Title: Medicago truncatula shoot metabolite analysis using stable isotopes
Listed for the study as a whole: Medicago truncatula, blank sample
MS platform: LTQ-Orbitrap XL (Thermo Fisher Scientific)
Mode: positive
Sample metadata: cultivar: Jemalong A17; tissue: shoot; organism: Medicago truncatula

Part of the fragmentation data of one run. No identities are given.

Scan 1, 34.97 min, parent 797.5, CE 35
m_z = { 405.4, 423.5, 441.2, 581.4, 599.4, 616.4, 617.2, 634.8, 752.5, 779.3 };
I = { 0.085, 0.641, 0.727, 0.231, 1.000, 0.062, 0.128, 0.045, 0.045, 0.044 };

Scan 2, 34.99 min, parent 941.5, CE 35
m_z = { 597.4, 660.6, 661.6, 683.6, 684.5, 685.5, 686.6, 780.5, 828.5, 896.4 };
I = { 0.205, 0.467, 1.000, 0.214, 0.342, 0.739, 0.297, 0.193, 0.201, 0.798 };

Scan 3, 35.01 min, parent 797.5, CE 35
m_z = { 405.5, 423.4, 441.3, 581.5, 599.3, 616.4, 617.2, 751.6, 752.6, 778.9 };
I = { 0.059, 0.323, 0.575, 0.191, 1.000, 0.047, 0.165, 0.042, 0.051, 0.042 };

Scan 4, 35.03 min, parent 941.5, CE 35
m_z = { 596.9, 597.5, 659.4, 660.4, 661.6, 683.5, 684.5, 685.5, 795.1, 895.3 };
I = { 0.205, 0.256, 0.254, 0.572, 0.306, 0.482, 1.000, 0.579, 0.400, 0.328 };

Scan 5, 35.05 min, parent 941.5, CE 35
m_z = { 497.4, 597.3, 598.3, 661.3, 684.2, 685.5, 686.7, 758.3, 878.9, 924.4 };
I = { 0.371, 0.356, 0.744, 0.397, 0.568, 1.000, 0.371, 0.338, 0.320, 0.438 };

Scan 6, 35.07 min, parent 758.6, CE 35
m_z = { 478.7, 496.4, 502.4, 570.2, 587.5, 616.1, 617.5, 635.0, 712.2, 713.0 };
I = { 0.330, 0.946, 1.000, 0.298, 0.287, 0.320, 0.489, 0.418, 0.356, 0.311 };

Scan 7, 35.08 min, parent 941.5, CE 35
m_z = { 439.3, 615.3, 659.8, 660.7, 661.6, 683.6, 684.6, 685.6, 894.9, 905.3 };
I = { 0.127, 0.120, 0.396, 0.281, 0.256, 0.322, 1.000, 0.194, 0.147, 0.192 };

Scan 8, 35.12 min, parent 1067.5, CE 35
m_z = { 507.3, 673.5, 676.3, 965.2, 981.6, 991.5, 1004.2, 1023.6, 1034.7, 1039.1 };
I = { 1.000, 0.926, 0.487, 0.560, 0.427, 0.877, 0.462, 0.765, 0.574, 0.899 };

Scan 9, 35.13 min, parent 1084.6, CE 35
m_z = { 740.0, 776.6, 801.8, 845.0, 909.7, 949.4, 955.3, 964.5, 1012.2, 1040.7 };
I = { 0.336, 0.322, 0.532, 0.478, 0.411, 1.000, 0.431, 0.667, 0.831, 0.393 };

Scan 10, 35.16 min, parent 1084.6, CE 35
m_z = { 427.3, 439.6, 565.1, 912.5, 963.5, 974.2, 983.5, 1037.7, 1059.8, 1065.6 };
I = { 0.165, 1.000, 0.515, 0.184, 0.217, 0.208, 0.205, 0.257, 0.653, 0.306 };

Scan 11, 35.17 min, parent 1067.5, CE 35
m_z = { 501.0, 673.3, 759.2, 842.9, 929.8, 1004.3, 1021.4, 1023.4, 1039.5, 1049.5 };
I = { 0.243, 0.292, 0.219, 0.208, 0.204, 0.960, 0.305, 0.601, 0.538, 1.000 };

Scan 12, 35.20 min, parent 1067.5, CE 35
m_z = { 557.8, 569.3, 889.3, 927.2, 965.6, 991.9, 992.8, 1021.3, 1023.4, 1049.4 };
I = { 0.240, 0.390, 0.500, 0.188, 0.395, 0.232, 0.429, 0.537, 1.000, 0.412 };

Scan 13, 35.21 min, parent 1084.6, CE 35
m_z = { 582.5, 720.0, 799.8, 822.1, 908.7, 964.9, 1040.5, 1066.8, 1068.9 };
I = { 0.197, 0.288, 0.201, 0.099, 0.052, 0.129, 0.100, 0.597, 1.000 };

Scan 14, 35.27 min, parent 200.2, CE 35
m_z = { 74.0, 75.0, 100.0, 101.0, 117.0, 118.0, 158.9, 182.2, 191.1, 200.0 };
I = { 1.000, 0.598, 0.327, 0.236, 0.067, 0.071, 0.096, 0.119, 0.074, 0.039 };

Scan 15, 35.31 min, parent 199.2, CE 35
m_z = { 72.0, 74.0, 75.1, 100.0, 101.1, 117.1, 118.1, 159.0, 182.2, 191.0 };
I = { 0.040, 1.000, 0.646, 0.336, 0.256, 0.077, 0.088, 0.115, 0.064, 0.069 };

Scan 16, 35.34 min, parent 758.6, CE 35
m_z = { 496.3, 502.4, 615.6, 616.5, 617.7, 695.3, 713.3, 715.4, 739.4, 740.5 };
I = { 0.462, 0.626, 0.597, 0.432, 0.485, 0.490, 0.845, 0.864, 1.000, 1.000 };

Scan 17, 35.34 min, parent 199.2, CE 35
m_z = { 72.0, 74.0, 75.1, 100.0, 101.0, 117.1, 118.0, 159.0, 182.1, 191.1 };
I = { 0.035, 1.000, 0.583, 0.337, 0.256, 0.065, 0.072, 0.117, 0.073, 0.106 };

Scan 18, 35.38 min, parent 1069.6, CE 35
m_z = { 449.4, 623.2, 734.6, 744.2, 761.5, 881.2, 898.9, 908.0, 1051.1, 1060.7 };
I = { 0.442, 0.351, 0.323, 1.000, 0.470, 0.332, 0.441, 0.552, 0.672, 0.744 };

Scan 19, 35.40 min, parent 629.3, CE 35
m_z = { 457.2, 458.2, 488.1, 489.3, 490.3, 579.4, 597.3, 611.4 };
I = { 0.058, 0.228, 0.052, 0.735, 0.448, 0.103, 1.000, 0.234 };

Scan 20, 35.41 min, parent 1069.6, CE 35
m_z = { 423.3, 567.1, 581.4, 585.1, 725.1, 731.1, 742.4, 743.1, 761.0, 923.0 };
I = { 0.389, 0.434, 0.356, 0.177, 1.000, 0.302, 0.198, 0.701, 0.266, 0.463 };

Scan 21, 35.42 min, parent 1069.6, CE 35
m_z = { 743.9, 761.4, 822.9, 881.4, 924.1, 938.1, 985.7, 1007.6, 1024.3, 1026.1 };
I = { 0.395, 0.387, 0.497, 0.336, 0.331, 0.356, 1.000, 0.365, 0.427, 0.269 };

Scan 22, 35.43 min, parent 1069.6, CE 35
m_z = { 327.1, 496.7, 594.1, 616.4, 762.4, 802.3, 1003.5, 1008.4 };
I = { 0.261, 0.965, 0.498, 0.718, 0.258, 0.370, 0.172, 1.000 };

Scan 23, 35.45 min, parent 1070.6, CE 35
m_z = { 493.4, 671.7, 923.3, 946.3, 985.4, 1023.5, 1026.4, 1037.3, 1054.5, 1055.5 };
I = { 0.427, 0.581, 0.708, 0.499, 0.454, 0.409, 0.376, 0.653, 0.600, 1.000 };

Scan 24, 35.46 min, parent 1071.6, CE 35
m_z = { 416.6, 445.9, 493.2, 655.5, 747.7, 789.4, 948.9, 1015.6, 1035.1, 1053.2 };
I = { 0.985, 0.542, 0.719, 0.789, 0.917, 1.000, 0.841, 0.590, 0.541, 0.965 };

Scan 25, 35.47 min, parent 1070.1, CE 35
m_z = { 367.7, 423.5, 567.0, 725.2, 742.7, 903.8, 922.4, 993.7, 1026.2, 1051.1 };
I = { 0.725, 0.349, 0.364, 0.593, 1.000, 0.372, 0.524, 0.331, 0.888, 0.356 };

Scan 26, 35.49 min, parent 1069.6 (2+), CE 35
m_z = { 423.4, 567.2, 581.4, 585.0, 725.1, 731.0, 743.1, 761.0, 907.0, 923.0 };
I = { 0.391, 0.405, 0.379, 0.267, 1.000, 0.284, 0.827, 0.227, 0.185, 0.517 };

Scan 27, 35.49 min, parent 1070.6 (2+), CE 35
m_z = { 441.4, 496.6, 566.8, 585.2, 725.1, 731.3, 739.4, 743.0, 907.5, 981.0 };
I = { 1.000, 0.434, 0.349, 0.283, 0.889, 0.494, 0.447, 0.452, 0.428, 0.385 };

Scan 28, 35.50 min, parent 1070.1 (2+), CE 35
m_z = { 423.4, 441.3, 508.3, 515.4, 581.4, 713.0, 725.1, 907.0, 993.9, 1336.1 };
I = { 0.245, 0.375, 0.173, 0.226, 0.362, 0.193, 1.000, 0.368, 0.190, 0.268 };

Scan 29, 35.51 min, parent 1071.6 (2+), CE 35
m_z = { 517.9, 639.0, 869.2, 1012.1, 1053.3, 1692.8 };
I = { 0.575, 0.880, 0.514, 0.294, 1.000, 0.919 };

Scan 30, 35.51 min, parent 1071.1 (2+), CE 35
m_z = { 566.9, 582.0, 599.4, 725.2, 726.3, 742.7, 744.1, 908.3, 926.6, 1052.3 };
I = { 0.721, 0.878, 0.364, 0.319, 1.000, 0.512, 0.413, 0.363, 0.396, 0.480 };

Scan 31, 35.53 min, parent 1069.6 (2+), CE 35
m_z = { 423.4, 567.0, 581.3, 585.0, 725.1, 731.2, 743.0, 760.8, 922.4, 923.1 };
I = { 0.411, 0.443, 0.337, 0.242, 1.000, 0.237, 0.701, 0.316, 0.152, 0.438 };

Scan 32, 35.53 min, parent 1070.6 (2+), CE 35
m_z = { 423.3, 424.3, 484.5, 529.4, 724.9, 725.8, 742.7, 755.3, 984.7, 1054.7 };
I = { 0.867, 0.450, 0.819, 0.555, 1.000, 0.701, 0.866, 0.492, 0.475, 0.533 };

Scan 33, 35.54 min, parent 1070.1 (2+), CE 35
m_z = { 405.6, 581.5, 725.4, 743.3, 760.9, 857.1, 907.9, 981.7, 1025.5, 1051.4 };
I = { 0.183, 0.302, 1.000, 0.302, 0.217, 0.162, 0.515, 0.253, 0.177, 0.251 };

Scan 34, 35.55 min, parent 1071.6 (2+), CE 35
m_z = { 403.5, 496.5, 501.9, 730.5, 761.5, 785.6, 891.3, 957.4 };
I = { 0.064, 1.000, 0.253, 0.264, 0.050, 0.091, 0.103, 0.219 };

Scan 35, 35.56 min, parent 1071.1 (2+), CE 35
m_z = { 568.2, 581.7, 586.7, 726.2, 744.0, 923.9, 954.3, 1039.4, 1530.9, 1645.1 };
I = { 0.569, 0.482, 0.300, 1.000, 0.382, 0.467, 0.212, 0.260, 0.414, 0.261 };

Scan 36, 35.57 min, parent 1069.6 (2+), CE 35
m_z = { 423.3, 567.1, 581.5, 585.1, 725.2, 731.0, 742.2, 743.1, 761.1, 923.1 };
I = { 0.510, 0.506, 0.415, 0.269, 1.000, 0.254, 0.166, 0.778, 0.213, 0.555 };

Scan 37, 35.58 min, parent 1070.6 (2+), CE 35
m_z = { 405.5, 411.4, 496.5, 567.0, 581.5, 724.7, 784.3, 923.0, 1048.1, 1213.4 };
I = { 0.522, 0.653, 0.536, 0.670, 0.881, 0.552, 0.521, 0.610, 0.963, 1.000 };

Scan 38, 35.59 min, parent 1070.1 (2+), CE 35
m_z = { 422.9, 525.3, 567.2, 581.5, 724.5, 731.2, 742.9, 907.1, 923.0, 1183.2 };
I = { 0.677, 0.391, 0.502, 0.270, 0.591, 0.334, 0.513, 0.668, 1.000, 0.270 };

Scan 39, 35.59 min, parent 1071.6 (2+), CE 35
m_z = { 496.3, 713.7, 720.3, 842.9, 891.6, 908.8, 967.2, 1008.2, 1025.7, 1035.3 };
I = { 1.000, 0.878, 0.862, 0.810, 0.294, 0.386, 0.569, 0.979, 0.879, 0.729 };

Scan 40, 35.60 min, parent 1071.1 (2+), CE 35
m_z = { 567.8, 585.4, 726.3, 743.6, 744.2, 794.5, 797.5, 894.1, 924.3, 1052.0 };
I = { 0.254, 0.181, 1.000, 0.221, 0.467, 0.329, 0.195, 0.261, 0.260, 0.251 };

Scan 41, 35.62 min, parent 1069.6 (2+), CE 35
m_z = { 423.4, 567.0, 581.3, 585.0, 725.2, 731.1, 742.3, 743.0, 760.8, 923.0 };
I = { 0.513, 0.623, 0.494, 0.303, 1.000, 0.225, 0.234, 0.722, 0.240, 0.979 };

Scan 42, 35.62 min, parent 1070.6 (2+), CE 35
m_z = { 367.7, 423.3, 567.0, 725.3, 731.3, 742.7, 743.3, 761.2, 922.8, 923.4 };
I = { 0.201, 0.382, 0.331, 1.000, 0.179, 0.192, 0.245, 0.224, 0.315, 0.518 };

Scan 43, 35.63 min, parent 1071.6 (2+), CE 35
m_z = { 496.3, 497.4, 655.5, 712.5, 773.3, 925.8, 1053.2 };
I = { 0.179, 1.000, 0.278, 0.648, 0.122, 0.528, 0.455 };

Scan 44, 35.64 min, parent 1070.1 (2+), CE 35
m_z = { 423.3, 566.6, 581.5, 584.7, 599.2, 725.2, 742.9, 743.5, 761.0, 923.0 };
I = { 0.230, 0.082, 0.111, 0.095, 0.118, 0.273, 0.336, 0.075, 0.086, 1.000 };

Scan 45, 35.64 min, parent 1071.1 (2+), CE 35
m_z = { 423.6, 424.4, 567.4, 581.3, 582.5, 600.6, 726.3, 743.8, 905.9, 923.9 };
I = { 0.376, 0.532, 0.102, 0.188, 0.275, 0.103, 0.612, 0.197, 0.199, 1.000 };

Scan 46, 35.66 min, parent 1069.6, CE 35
m_z = { 423.4, 567.1, 581.3, 585.2, 599.2, 725.1, 731.0, 742.3, 742.9, 923.0 };
I = { 0.319, 0.296, 0.299, 0.133, 0.080, 0.571, 0.148, 0.091, 0.320, 1.000 };

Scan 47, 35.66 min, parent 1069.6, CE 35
m_z = { 423.3, 567.0, 581.3, 584.7, 599.2, 713.4, 725.1, 743.1, 923.1, 1051.1 };
I = { 0.096, 0.258, 0.166, 0.070, 0.089, 0.065, 0.451, 0.316, 1.000, 0.074 };

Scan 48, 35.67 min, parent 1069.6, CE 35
m_z = { 405.1, 419.5, 747.4, 1017.7 };
I = { 0.215, 1.000, 0.753, 0.588 };

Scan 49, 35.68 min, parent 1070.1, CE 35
m_z = { 423.4, 441.2, 463.3, 567.2, 725.2, 742.6, 743.4, 760.9, 889.1, 923.2 };
I = { 0.175, 0.270, 0.230, 0.295, 0.790, 0.499, 0.550, 0.362, 0.289, 1.000 };

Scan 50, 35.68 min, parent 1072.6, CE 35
m_z = { 705.4, 847.6, 857.9 };
I = { 0.170, 1.000, 0.428 };

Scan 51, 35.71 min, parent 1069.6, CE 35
m_z = { 350.9, 729.3, 745.3 };
I = { 0.657, 0.571, 1.000 };

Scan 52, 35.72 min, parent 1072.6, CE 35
m_z = { 497.5, 599.8, 987.7 };
I = { 0.438, 1.000, 0.374 };

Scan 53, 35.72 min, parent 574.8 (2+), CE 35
m_z = { 263.4, 297.1, 329.2, 444.3, 501.2, 515.5, 554.4, 556.3, 557.1, 574.5 };
I = { 0.060, 0.047, 0.049, 0.043, 0.035, 0.056, 1.000, 0.097, 0.051, 0.080 };

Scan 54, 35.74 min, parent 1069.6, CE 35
m_z = { 423.4, 567.1, 581.3, 584.9, 725.1, 731.0, 743.0, 761.1, 906.8, 923.0 };
I = { 0.331, 0.265, 0.303, 0.161, 0.417, 0.202, 0.435, 0.082, 0.158, 1.000 };

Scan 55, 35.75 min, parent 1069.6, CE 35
m_z = { 350.3, 619.6, 743.6, 787.3, 910.8, 924.4, 954.5 };
I = { 0.224, 0.814, 0.108, 0.618, 1.000, 0.170, 0.522 };

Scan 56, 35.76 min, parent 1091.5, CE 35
m_z = { 331.3, 415.2, 427.3, 445.2, 489.2, 507.2, 783.5, 945.5, 957.6, 991.6 };
I = { 0.178, 0.205, 0.111, 0.375, 0.197, 1.000, 0.118, 0.465, 0.054, 0.191 };

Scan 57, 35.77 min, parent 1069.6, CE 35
m_z = { 405.4, 423.4, 567.0, 581.4, 585.0, 725.1, 731.0, 743.0, 761.1, 923.0 };
I = { 0.053, 0.253, 0.274, 0.233, 0.112, 0.544, 0.137, 0.271, 0.063, 1.000 };

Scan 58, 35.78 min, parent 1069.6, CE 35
m_z = { 405.4, 423.4, 567.0, 581.4, 585.0, 725.2, 742.8, 907.0, 922.6, 923.3 };
I = { 0.175, 0.354, 0.415, 0.390, 0.169, 0.734, 0.416, 0.240, 0.498, 1.000 };

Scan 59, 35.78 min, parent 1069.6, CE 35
m_z = { 287.8, 423.5, 568.8, 609.8, 743.3, 747.7, 1003.6, 1027.6, 1053.2 };
I = { 0.627, 0.133, 0.190, 0.380, 0.688, 0.135, 1.000, 0.331, 0.448 };

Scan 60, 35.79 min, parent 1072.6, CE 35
m_z = { 1012.8 };
I = { 1.000 };

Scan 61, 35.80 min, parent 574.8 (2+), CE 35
m_z = { 443.7, 554.4, 556.0, 563.5 };
I = { 0.031, 1.000, 0.088, 0.030 };

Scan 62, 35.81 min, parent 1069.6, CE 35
m_z = { 423.4, 567.0, 581.4, 584.9, 725.2, 731.0, 743.1, 761.0, 922.6, 923.2 };
I = { 0.324, 0.377, 0.269, 0.150, 0.552, 0.125, 0.294, 0.105, 0.158, 1.000 };

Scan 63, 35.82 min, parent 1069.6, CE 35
m_z = { 884.8, 985.6 };
I = { 0.516, 1.000 };

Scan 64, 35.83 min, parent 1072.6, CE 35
m_z = { 929.4, 946.5, 990.6 };
I = { 0.656, 0.589, 1.000 };

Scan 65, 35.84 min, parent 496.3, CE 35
m_z = { 184.1, 478.4 };
I = { 0.302, 1.000 };

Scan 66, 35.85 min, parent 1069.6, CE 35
m_z = { 423.4, 567.0, 581.4, 585.1, 725.1, 731.1, 743.1, 761.0, 922.5, 923.1 };
I = { 0.288, 0.314, 0.270, 0.117, 0.595, 0.139, 0.325, 0.081, 0.123, 1.000 };

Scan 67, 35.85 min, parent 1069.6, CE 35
m_z = { 423.3, 566.8, 581.4, 585.2, 725.1, 742.8, 760.9, 906.9, 923.0, 1051.1 };
I = { 0.385, 0.406, 0.216, 0.160, 0.619, 0.336, 0.172, 0.152, 1.000, 0.175 };

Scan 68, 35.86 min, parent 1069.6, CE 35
m_z = { 497.6, 829.0, 887.6, 930.8, 957.0 };
I = { 0.605, 1.000, 0.739, 0.323, 0.764 };

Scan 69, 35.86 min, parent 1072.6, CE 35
m_z = { 965.7, 1026.7 };
I = { 1.000, 0.443 };

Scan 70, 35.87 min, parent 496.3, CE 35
m_z = { 184.1, 478.4 };
I = { 0.309, 1.000 };

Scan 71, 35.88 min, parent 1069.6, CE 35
m_z = { 405.4, 423.3, 567.0, 581.4, 585.0, 724.6, 725.2, 731.2, 743.1, 923.1 };
I = { 0.068, 0.297, 0.282, 0.216, 0.114, 0.083, 0.437, 0.103, 0.302, 1.000 };

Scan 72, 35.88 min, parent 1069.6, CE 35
m_z = { 423.2, 567.1, 581.2, 585.0, 724.5, 725.2, 731.0, 742.8, 906.9, 923.0 };
I = { 0.273, 0.322, 0.193, 0.145, 0.072, 0.473, 0.106, 0.290, 0.073, 1.000 };

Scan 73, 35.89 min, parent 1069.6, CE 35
m_z = { 747.4, 759.5, 909.7 };
I = { 1.000, 0.382, 0.401 };

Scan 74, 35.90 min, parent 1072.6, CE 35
m_z = { 747.8, 818.5, 910.5 };
I = { 0.682, 0.424, 1.000 };

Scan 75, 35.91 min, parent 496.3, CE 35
m_z = { 184.1, 478.4 };
I = { 0.306, 1.000 };

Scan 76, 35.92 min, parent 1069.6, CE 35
m_z = { 405.4, 423.4, 567.1, 581.5, 585.2, 725.2, 731.0, 742.9, 760.7, 923.1 };
I = { 0.067, 0.277, 0.245, 0.226, 0.065, 0.561, 0.116, 0.334, 0.059, 1.000 };

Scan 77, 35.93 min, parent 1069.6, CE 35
m_z = { 586.3, 615.3, 697.6, 815.6, 906.8, 933.5, 1013.3 };
I = { 0.575, 0.885, 0.213, 0.212, 0.756, 0.644, 1.000 };

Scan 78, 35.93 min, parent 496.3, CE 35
m_z = { 184.1, 478.4 };
I = { 0.323, 1.000 };

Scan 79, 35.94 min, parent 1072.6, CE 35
m_z = { 420.6, 485.4, 928.8, 1026.1, 1054.7 };
I = { 0.266, 0.269, 0.989, 1.000, 0.734 };

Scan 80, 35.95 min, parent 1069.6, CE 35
m_z = { 423.4, 567.1, 581.3, 585.0, 725.1, 731.2, 743.0, 760.8, 922.5, 923.2 };
I = { 0.324, 0.321, 0.334, 0.160, 0.658, 0.117, 0.344, 0.122, 0.101, 1.000 };

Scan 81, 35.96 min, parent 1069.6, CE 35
m_z = { 423.3, 567.0, 581.5, 584.8, 725.0, 730.9, 743.0, 888.9, 923.1, 1051.0 };
I = { 0.338, 0.366, 0.305, 0.143, 0.495, 0.143, 0.354, 0.101, 1.000, 0.143 };

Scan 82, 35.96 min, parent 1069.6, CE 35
m_z = { 599.7, 647.3, 743.6, 749.1, 897.7, 924.8, 927.4, 941.4, 1027.6, 1053.4 };
I = { 0.339, 0.608, 1.000, 0.594, 0.673, 0.548, 0.778, 0.528, 0.777, 0.244 };

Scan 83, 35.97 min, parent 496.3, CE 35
m_z = { 184.0, 478.4 };
I = { 0.344, 1.000 };

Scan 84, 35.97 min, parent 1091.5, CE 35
m_z = { 331.3, 415.2, 427.2, 445.4, 489.3, 507.2, 783.4, 945.5, 957.6, 991.5 };
I = { 0.194, 0.217, 0.104, 0.348, 0.193, 1.000, 0.141, 0.529, 0.043, 0.171 };

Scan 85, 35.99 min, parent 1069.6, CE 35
m_z = { 405.5, 423.3, 567.0, 581.5, 585.0, 725.1, 731.2, 743.0, 761.1, 923.1 };
I = { 0.068, 0.282, 0.309, 0.223, 0.119, 0.562, 0.080, 0.294, 0.070, 1.000 };

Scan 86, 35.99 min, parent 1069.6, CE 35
m_z = { 423.4, 566.4, 567.1, 581.3, 584.9, 725.2, 731.1, 742.9, 906.7, 923.1 };
I = { 0.233, 0.107, 0.290, 0.215, 0.188, 0.406, 0.125, 0.263, 0.104, 1.000 };

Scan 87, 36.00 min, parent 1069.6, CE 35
m_z = { 520.3, 741.6, 763.0, 813.6, 851.4, 885.3, 996.0, 1010.9, 1027.7, 1053.7 };
I = { 0.567, 0.529, 0.236, 0.542, 1.000, 0.089, 0.321, 0.332, 0.736, 0.244 };

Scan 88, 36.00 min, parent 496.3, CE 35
m_z = { 184.1, 478.4 };
I = { 0.301, 1.000 };

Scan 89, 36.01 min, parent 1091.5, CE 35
m_z = { 331.3, 415.3, 427.2, 445.2, 489.2, 507.2, 783.5, 945.5, 957.7, 991.6 };
I = { 0.190, 0.236, 0.126, 0.325, 0.186, 1.000, 0.130, 0.519, 0.055, 0.149 };

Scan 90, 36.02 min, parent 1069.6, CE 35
m_z = { 423.4, 567.0, 581.4, 585.2, 599.4, 725.1, 731.0, 742.2, 743.0, 923.0 };
I = { 0.257, 0.330, 0.286, 0.110, 0.052, 0.540, 0.126, 0.066, 0.287, 1.000 };

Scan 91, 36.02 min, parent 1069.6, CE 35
m_z = { 423.4, 448.8, 567.1, 581.4, 725.1, 731.3, 742.7, 760.8, 923.0, 1051.8 };
I = { 0.171, 0.112, 0.631, 0.269, 0.595, 0.161, 0.303, 0.173, 1.000, 0.170 };

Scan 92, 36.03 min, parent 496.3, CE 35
m_z = { 184.1, 478.4 };
I = { 0.316, 1.000 };

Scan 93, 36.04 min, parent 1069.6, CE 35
m_z = { 567.7, 571.2, 600.4, 825.7, 882.3, 945.6, 947.2, 1027.6, 1051.6, 1054.5 };
I = { 0.282, 0.349, 0.575, 0.369, 0.689, 0.238, 0.622, 1.000, 0.442, 0.593 };

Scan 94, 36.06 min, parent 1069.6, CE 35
m_z = { 423.4, 567.0, 581.3, 584.9, 725.1, 731.2, 743.0, 761.1, 922.6, 923.2 };
I = { 0.364, 0.351, 0.325, 0.153, 0.666, 0.130, 0.326, 0.084, 0.212, 1.000 };

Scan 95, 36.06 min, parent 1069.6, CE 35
m_z = { 424.3, 566.9, 581.4, 725.2, 871.3, 923.2, 967.5, 1020.8, 1025.6, 1058.0 };
I = { 0.241, 0.450, 0.256, 1.000, 0.321, 0.815, 0.255, 0.292, 0.315, 0.248 };

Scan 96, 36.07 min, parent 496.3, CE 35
m_z = { 184.1, 478.4 };
I = { 0.331, 1.000 };

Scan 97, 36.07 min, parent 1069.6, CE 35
m_z = { 367.6, 603.2, 727.3, 741.0, 790.9, 941.9, 967.4, 986.9, 1009.9, 1027.6 };
I = { 0.194, 0.190, 0.140, 0.145, 0.339, 0.099, 0.210, 0.231, 0.302, 1.000 };

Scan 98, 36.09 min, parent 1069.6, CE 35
m_z = { 405.4, 423.3, 567.1, 581.3, 585.2, 725.1, 731.0, 743.1, 761.0, 923.1 };
I = { 0.058, 0.284, 0.289, 0.237, 0.097, 0.590, 0.127, 0.286, 0.070, 1.000 };

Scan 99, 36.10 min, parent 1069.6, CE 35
m_z = { 423.3, 568.3, 713.5, 717.6, 773.3, 906.7, 1024.6, 1026.1, 1042.1, 1051.4 };
I = { 0.674, 1.000, 0.688, 0.589, 0.454, 0.456, 0.875, 0.523, 0.450, 0.558 };

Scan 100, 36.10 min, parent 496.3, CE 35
m_z = { 184.2, 478.4 };
I = { 0.305, 1.000 };

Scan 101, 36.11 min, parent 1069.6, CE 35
m_z = { 349.3, 356.9, 496.6, 542.5, 744.3, 906.6, 969.3, 986.5, 1027.4, 1054.5 };
I = { 0.278, 0.091, 0.169, 0.115, 0.117, 0.101, 0.115, 0.282, 1.000, 0.450 };

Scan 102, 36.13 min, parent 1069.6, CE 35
m_z = { 475.3, 492.4, 494.5, 586.1, 682.4, 715.5, 726.3, 923.7, 1007.3, 1025.5 };
I = { 0.476, 0.563, 0.390, 0.412, 0.603, 0.588, 0.431, 0.792, 0.767, 1.000 };

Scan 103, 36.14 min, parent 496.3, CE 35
m_z = { 184.1, 478.4 };
I = { 0.306, 1.000 };

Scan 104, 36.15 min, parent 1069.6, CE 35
m_z = { 496.4, 693.8, 729.2, 921.8, 937.0, 951.8, 969.6, 985.4, 986.4, 1027.5 };
I = { 0.248, 0.071, 0.096, 0.111, 0.062, 0.045, 0.059, 0.369, 0.119, 1.000 };

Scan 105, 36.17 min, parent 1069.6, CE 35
m_z = { 423.5, 567.0, 581.4, 584.9, 724.6, 725.3, 731.2, 743.1, 760.9, 923.1 };
I = { 0.281, 0.293, 0.266, 0.135, 0.069, 0.457, 0.119, 0.286, 0.116, 1.000 };

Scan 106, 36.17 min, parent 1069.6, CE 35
m_z = { 496.5, 710.6, 712.1, 831.9, 903.0, 948.6, 985.5, 1002.4, 1025.5, 1054.6 };
I = { 0.327, 0.243, 0.797, 0.285, 0.331, 0.801, 0.488, 0.228, 0.351, 1.000 };

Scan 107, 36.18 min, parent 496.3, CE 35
m_z = { 184.1, 478.4 };
I = { 0.322, 1.000 };

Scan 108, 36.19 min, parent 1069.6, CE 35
m_z = { 781.5, 904.3, 905.1, 970.9, 983.6, 1027.6, 1051.6, 1053.5, 1054.2 };
I = { 0.036, 0.142, 0.105, 0.039, 0.032, 1.000, 0.057, 0.119, 0.042 };

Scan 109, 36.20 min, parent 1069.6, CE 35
m_z = { 423.3, 567.1, 581.5, 585.0, 725.1, 731.0, 743.0, 761.0, 906.9, 923.0 };
I = { 0.277, 0.280, 0.257, 0.101, 0.562, 0.128, 0.288, 0.084, 0.070, 1.000 };

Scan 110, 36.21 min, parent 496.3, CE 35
m_z = { 184.2, 478.5 };
I = { 0.274, 1.000 };

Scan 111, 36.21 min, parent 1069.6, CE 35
m_z = { 662.3, 727.5, 730.8, 809.2, 905.5, 923.8, 924.5, 931.6, 954.6, 1014.3 };
I = { 0.583, 0.386, 0.480, 1.000, 0.397, 0.627, 0.958, 0.959, 0.478, 0.528 };

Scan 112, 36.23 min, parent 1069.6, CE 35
m_z = { 496.7, 571.3, 839.6, 843.6, 945.8, 986.5, 1008.5, 1027.6, 1052.7, 1053.4 };
I = { 0.056, 0.081, 0.051, 0.038, 0.040, 0.037, 0.056, 1.000, 0.041, 0.096 };

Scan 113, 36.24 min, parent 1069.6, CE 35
m_z = { 405.3, 423.3, 567.0, 581.3, 585.1, 725.2, 731.2, 743.0, 760.8, 923.0 };
I = { 0.069, 0.260, 0.294, 0.249, 0.138, 0.581, 0.093, 0.269, 0.074, 1.000 };

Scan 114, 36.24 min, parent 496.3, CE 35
m_z = { 184.1, 478.5 };
I = { 0.293, 1.000 };

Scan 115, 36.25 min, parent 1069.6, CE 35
m_z = { 362.3, 691.6, 883.9, 957.0, 993.2, 996.1, 1007.6, 1026.7, 1034.0, 1052.1 };
I = { 0.667, 0.439, 1.000, 0.750, 0.425, 0.566, 0.522, 0.356, 0.502, 0.653 };

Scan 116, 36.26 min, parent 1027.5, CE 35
m_z = { 357.4, 407.6, 439.6, 614.4, 703.3, 748.4, 928.3, 942.0, 995.8, 1009.7 };
I = { 0.439, 0.357, 0.776, 0.582, 1.000, 0.750, 0.361, 0.603, 0.471, 0.390 };

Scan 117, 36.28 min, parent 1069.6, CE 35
m_z = { 569.3, 632.5, 743.9, 756.2, 812.3, 815.9, 838.4, 968.0, 1007.5, 1038.2 };
I = { 0.360, 0.284, 0.459, 0.302, 0.250, 0.267, 0.268, 0.238, 0.303, 1.000 };

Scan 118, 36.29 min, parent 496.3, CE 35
m_z = { 184.1, 478.4 };
I = { 0.303, 1.000 };
